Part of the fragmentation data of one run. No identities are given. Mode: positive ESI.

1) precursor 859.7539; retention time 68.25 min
184.035/305
185.063/44
186.059/31
323.297/21
464.279/24
474.396/35
547.517/22
561.635/29
576.635/30
578.356/20
579.582/29
603.705/36
604.561/99
607.611/21
633.424/34
675.728/115
677.688/25
717.788/74
718.724/111
719.781/999
740.729/25
800.747/31
801.767/68
802.600/23
817.738/28
825.031/26
825.907/26
831.903/21
842.744/142
843.788/252

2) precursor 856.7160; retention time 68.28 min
183.986/999
184.965/112
840.673/82

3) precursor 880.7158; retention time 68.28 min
184.012/999
184.948/31
535.603/70
592.598/26
594.555/29
614.423/50
697.757/72
739.756/66
820.630/303
821.647/799
822.390/33
837.659/115
862.764/40
863.769/26

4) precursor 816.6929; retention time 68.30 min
184.037/938
208.215/603
312.156/293
506.600/558
533.362/425
538.893/329
583.561/246
586.694/467
633.373/128
660.704/300
692.370/201
718.554/449
757.700/295
772.115/457
780.690/371
798.020/140
799.048/201
799.918/247
800.773/999

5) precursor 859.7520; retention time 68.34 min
125.000/26
184.073/999
185.077/230
186.078/112

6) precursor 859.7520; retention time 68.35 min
184.070/714
185.076/134
186.019/149
474.312/34
476.515/28
478.410/32
492.687/28
521.424/28
547.614/33
559.390/79
561.445/30
565.652/59
575.109/68
576.540/46
583.507/29
595.493/23
603.612/109
629.464/32
643.122/26
675.812/30
676.714/26
690.744/23
718.731/999
719.725/30
773.525/23
775.926/25
787.600/47
799.503/60
801.693/41
804.137/34
816.555/50
824.061/40
830.251/28
841.833/182
842.801/54
851.322/45

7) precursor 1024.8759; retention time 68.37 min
313.228/101
339.354/278
388.000/80
389.101/58
427.266/182
504.400/41
537.506/77
563.591/999
564.549/84
575.527/34
578.109/46
581.031/63
581.692/374
617.640/42
686.492/39
739.620/39
741.724/78
742.564/39
743.452/40
765.710/104
767.771/35
796.610/72
850.956/41
878.779/70
949.886/40
962.136/36
963.136/34
964.696/158
965.774/76
977.773/40
987.868/87
990.086/143
995.250/39
1005.985/269
1006.876/193
1007.995/148

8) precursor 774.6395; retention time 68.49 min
184.096/999
211.184/358
238.130/161
368.939/196
465.929/242
504.416/308
545.655/226
560.455/219
575.747/78
644.759/91
654.662/216
671.467/197
712.945/154
717.195/351
731.888/374
738.992/194
756.991/588

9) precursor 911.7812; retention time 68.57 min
125.000/33
163.061/26
184.073/999
185.077/74
246.886/36
273.987/28
284.753/29
425.507/23
497.499/32
659.569/29
664.696/26
706.645/32
770.601/29
776.428/29
777.308/31
911.785/503

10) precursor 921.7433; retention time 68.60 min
339.344/31
537.452/27
548.530/24
549.561/31
574.542/71
575.620/138
576.557/270
577.589/230
597.597/23
599.535/154
600.497/66
601.556/241
602.588/250
603.541/210
621.568/76
622.591/60
623.572/153
624.639/37
625.651/114
626.551/55
627.644/62
639.800/30
648.641/51
649.741/23
650.608/33
653.687/42
737.819/26
767.601/30
837.972/28
862.557/28
863.691/65
864.765/52
886.170/25
887.824/47
904.645/56
905.793/999

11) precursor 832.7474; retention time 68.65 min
95.086/38
109.101/29
121.101/23
125.000/26
184.073/999
185.077/210
186.078/71
533.456/40
535.472/56
547.472/46
561.487/57
587.505/22

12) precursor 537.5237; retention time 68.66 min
99.095/104
123.078/36
133.005/63
151.098/35
154.126/31
155.102/17
171.044/21
197.099/62
203.110/42
207.202/111
210.120/104
225.221/90
243.098/62
281.327/90
285.170/98
327.397/34
343.016/50
481.286/131
517.239/30
525.139/60
528.206/128
534.266/27
537.520/999

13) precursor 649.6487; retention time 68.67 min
155.177/91
167.082/122
181.111/158
183.202/76
195.071/158
197.115/94
223.151/95
225.236/69
253.150/74
265.176/130
281.192/85
293.263/79
295.261/97
297.306/303
307.194/161
313.278/70
319.397/87
327.287/72
338.347/89
339.365/140
351.280/79
355.285/96
367.263/123
375.448/588
393.702/999
401.126/76
411.252/84
442.513/98
529.424/89
551.526/81
562.591/74
592.736/84
593.425/117
605.292/109
631.682/216
636.177/115

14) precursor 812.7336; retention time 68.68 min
184.061/64
207.977/32
390.216/17
474.416/57
516.149/35
527.327/30
530.599/30
531.643/49
532.664/29
544.522/71
555.600/33
556.434/24
557.652/21
558.612/96
565.753/71
570.454/18
571.744/17
572.503/19
573.452/17
583.629/27
584.580/42
585.625/24
605.608/19
612.671/19
613.658/17
640.609/68
674.422/17
725.596/65
729.879/20
753.000/28
753.700/65
754.935/26
781.556/18
794.770/121
803.757/17
812.744/999

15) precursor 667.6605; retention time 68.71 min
203.211/534
215.098/221
254.090/285
283.293/999
311.306/394
329.355/161
334.216/202
352.378/147
353.382/235
381.457/208
385.475/295
395.370/394
405.463/214
415.167/167
424.756/169
446.493/184
463.558/325
476.533/247
490.379/158
504.785/205
511.485/199
516.538/201
530.542/249
542.721/283
546.896/197
571.790/358
572.802/237
583.706/406
598.393/485
609.549/282
610.426/219
632.472/196
635.824/612
649.759/647
650.697/476
651.697/638

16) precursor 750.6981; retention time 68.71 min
95.086/27
124.999/26
184.073/999
185.077/254
186.077/104
361.273/44
387.290/92

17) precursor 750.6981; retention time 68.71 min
184.076/425
185.080/182
186.085/91
361.257/91
364.296/310
387.283/60
388.306/57
390.303/321
392.381/37
451.408/809
453.515/483
464.660/30
465.454/133
467.393/44
477.474/244
479.420/368
481.396/27
505.571/45
512.389/33
561.575/257
565.832/32
575.654/65
589.634/496
627.545/42
650.641/35
653.505/539
662.555/39
669.257/34
690.400/29
691.593/101
692.839/43
707.604/88
718.632/39
732.489/283
733.711/999
742.146/29

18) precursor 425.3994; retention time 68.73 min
109.129/385
111.957/242
122.974/249
127.103/999
135.075/132
137.018/166
151.185/298
154.047/75
155.194/579
165.170/233
169.217/300
179.200/186
183.195/85
185.174/319
263.323/646
275.146/178
281.289/844
341.312/83
351.395/144
366.302/187
369.284/264
381.367/117
407.278/533

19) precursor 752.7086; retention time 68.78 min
185.006/20
294.358/24
361.232/204
364.274/349
365.207/28
389.241/153
390.257/40
392.230/999
414.372/28
453.364/64
467.434/31
479.500/29
507.968/20
577.595/20
591.546/37
611.518/62
625.537/25
654.530/234
655.575/39
693.687/57
694.717/66
695.922/31
709.550/234
710.477/42
716.676/37
717.744/78
723.636/25
734.703/626
735.687/303
736.587/44
744.265/28

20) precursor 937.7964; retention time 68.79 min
342.300/123
444.982/107
465.414/156
509.214/206
599.532/97
607.674/210
620.699/174
627.630/119
629.749/102
633.609/438
656.680/192
681.669/538
682.762/96
685.352/344
852.733/465
875.380/98
876.302/108
879.718/254
880.426/169
891.275/146
892.032/178
908.860/124
919.014/596
919.920/999
923.615/124

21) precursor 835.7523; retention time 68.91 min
183.962/127
262.223/140
425.517/91
469.137/95
474.675/177
497.320/94
523.779/144
524.638/266
526.640/142
537.518/126
542.428/107
545.469/192
555.569/426
557.455/403
561.598/110
563.697/145
569.519/391
571.498/170
575.597/135
578.517/98
581.538/493
583.524/999
585.566/208
595.521/404
597.476/223
603.735/131
609.611/459
611.698/346
653.613/238
776.509/122
777.591/649
778.717/901
793.652/310
794.735/120
816.357/266
818.762/260

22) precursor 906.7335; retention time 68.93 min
184.070/276
282.229/92
283.312/556
293.350/224
302.113/98
311.243/454
339.277/92
343.192/112
358.307/120
412.487/152
490.507/125
504.547/98
548.312/102
551.029/176
575.619/123
576.579/87
577.327/84
605.679/84
623.762/257
624.678/143
625.696/365
655.371/104
677.620/121
698.540/95
753.822/100
765.799/77
846.786/127
847.698/999
849.757/173
864.011/107
872.160/116
880.198/140
881.019/93
885.320/91
888.315/410
889.042/317

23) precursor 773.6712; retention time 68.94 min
184.007/148
489.529/103
495.503/100
517.463/999
518.434/21
523.517/113
545.493/714
551.541/87
573.520/504
601.531/108
755.762/23

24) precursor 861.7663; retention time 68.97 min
109.071/118
134.139/114
156.942/88
184.073/999
196.096/202
221.835/145
263.176/92
421.974/106
470.047/94
527.568/104
606.523/146
718.847/120

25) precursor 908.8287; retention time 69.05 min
95.086/50
109.101/30
121.101/33
123.117/24
125.000/26
184.073/999
185.077/170
186.078/50
283.263/113
311.294/77
563.503/129

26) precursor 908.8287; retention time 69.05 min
184.100/271
283.202/449
311.284/456
494.376/136
504.542/125
521.378/319
523.430/233
561.707/229
562.804/401
563.650/845
564.254/183
588.771/157
611.638/124
625.465/222
626.813/350
628.699/233
649.533/196
651.497/129
701.640/117
704.019/185
725.763/234
729.507/151
780.011/151
821.752/157
823.296/162
832.529/130
848.642/255
849.736/999
850.838/116
865.652/257
879.043/320
880.456/194
882.920/229
886.723/144
890.763/852
893.288/249

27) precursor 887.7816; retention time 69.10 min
125.001/27
184.073/999
185.077/89
186.078/28

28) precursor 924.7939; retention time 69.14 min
575.543/32
576.658/98
577.544/99
601.653/68
602.626/162
603.564/198
604.597/27
605.706/26
623.696/32
624.559/73
625.642/103
626.706/60
627.678/56
628.743/23
629.694/28
650.802/40
651.679/70
652.644/41
653.648/78
889.890/73
907.787/999

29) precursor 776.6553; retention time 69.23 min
184.174/499
353.920/310
546.067/999
659.722/224
672.207/250
758.818/210
764.978/479
766.363/419

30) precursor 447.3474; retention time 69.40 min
141.117/439
177.163/79
250.299/49
287.985/62
289.173/999
307.135/139
318.318/56
321.160/28
332.323/39
347.773/38
388.205/64
389.219/38
390.093/87
402.228/63
416.192/62
430.209/100
431.122/31

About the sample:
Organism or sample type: Homo sapiens
Mass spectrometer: LTQ Orbitrap Velos
Method: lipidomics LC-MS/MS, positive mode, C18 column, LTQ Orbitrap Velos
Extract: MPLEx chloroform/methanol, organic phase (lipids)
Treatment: pandemic H1N1 influenza virus (Cal04)
Material: cultured lung cells, lipid extract
Time: 12 h
Strain: Calu-3
Title: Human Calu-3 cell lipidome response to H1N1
